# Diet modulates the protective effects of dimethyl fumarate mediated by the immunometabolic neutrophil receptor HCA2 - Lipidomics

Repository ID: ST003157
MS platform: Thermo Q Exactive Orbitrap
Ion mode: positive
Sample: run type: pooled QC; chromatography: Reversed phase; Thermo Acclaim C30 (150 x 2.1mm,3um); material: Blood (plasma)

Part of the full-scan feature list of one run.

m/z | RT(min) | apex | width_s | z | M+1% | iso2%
1969.922 | 9.28 | 1.6e6 | 10 | - | - | -
1621.112 | 9.28 | 1.4e6 | 13 | - | - | -
577.519 | 9.34 | 3.9e6 | 10 | 1 | 38 | -
1632.114 | 9.34 | 3.4e6 | 13 | 1 | 98 | 46
625.518 | 9.34 | 3.2e6 | 13 | 1 | 49 | -
822.538 | 9.34 | 2.6e6 | 26 | - | - | -
793.558 | 9.34 | 1.9e6 | 13 | 2 | 87 | -
1219.340 | 9.34 | 1.7e6 | 13 | - | - | -
816.591 | 9.34 | 1.3e6 | 12 | - | - | -
1658.129 | 9.34 | 1.2e6 | 13 | - | - | -
783.067 | 9.34 | 1.0e6 | 13 | - | - | -
609.522 | 9.34 | 6.4e5 | 12 | - | - | -
766.537 | 9.38 | 4.4e6 | 12 | 1 | 54 | -
717.592 | 9.38 | 2.0e6 | 23 | 1 | 43 | -
842.566 | 9.38 | 1.8e6 | 12 | - | - | -
846.595 | 9.38 | 1.5e6 | 19 | - | - | -
842.628 | 9.44 | 2.0e6 | 15 | - | - | -
720.554 | 9.49 | 4.3e6 | 15 | - | - | -
1154.877 | 9.49 | 3.1e6 | 9 | - | - | -
1558.167 | 9.49 | 2.3e6 | 20 | - | - | -
1155.377 | 9.49 | 2.1e6 | 9 | - | - | -
1628.161 | 9.49 | 1.2e6 | 26 | - | - | -
1604.155 | 9.49 | 7.8e5 | 36 | 1 | 125 | -
1527.194 | 9.54 | 3.8e6 | 13 | - | - | -
716.520 | 9.54 | 3.6e6 | 13 | 1 | 56 | -
1544.690 | 9.54 | 3.4e6 | 13 | 2 | 146 | -
1571.675 | 9.54 | 2.3e6 | 14 | 2 | 114 | -
1167.383 | 9.54 | 2.2e6 | 17 | 2 | 142 | -
1179.385 | 9.54 | 2.2e6 | 10 | 2 | 175 | -
1543.685 | 9.54 | 1.9e6 | 10 | - | - | -
1153.400 | 9.54 | 1.9e6 | 13 | - | - | -
1606.664 | 9.54 | 1.8e6 | 10 | - | - | -
764.604 | 9.54 | 1.7e6 | 17 | 2 | 71 | -
1583.674 | 9.54 | 1.6e6 | 10 | - | - | -
1559.675 | 9.54 | 1.5e6 | 14 | - | - | -
1599.157 | 9.54 | 1.4e6 | 17 | 1 | 77 | -
1623.153 | 9.54 | 1.4e6 | 17 | - | - | -
803.081 | 9.54 | 7.6e5 | 17 | - | - | -
1626.144 | 9.54 | 5.6e5 | 30 | - | - | -
751.599 | 9.59 | 4.3e6 | 17 | - | - | -
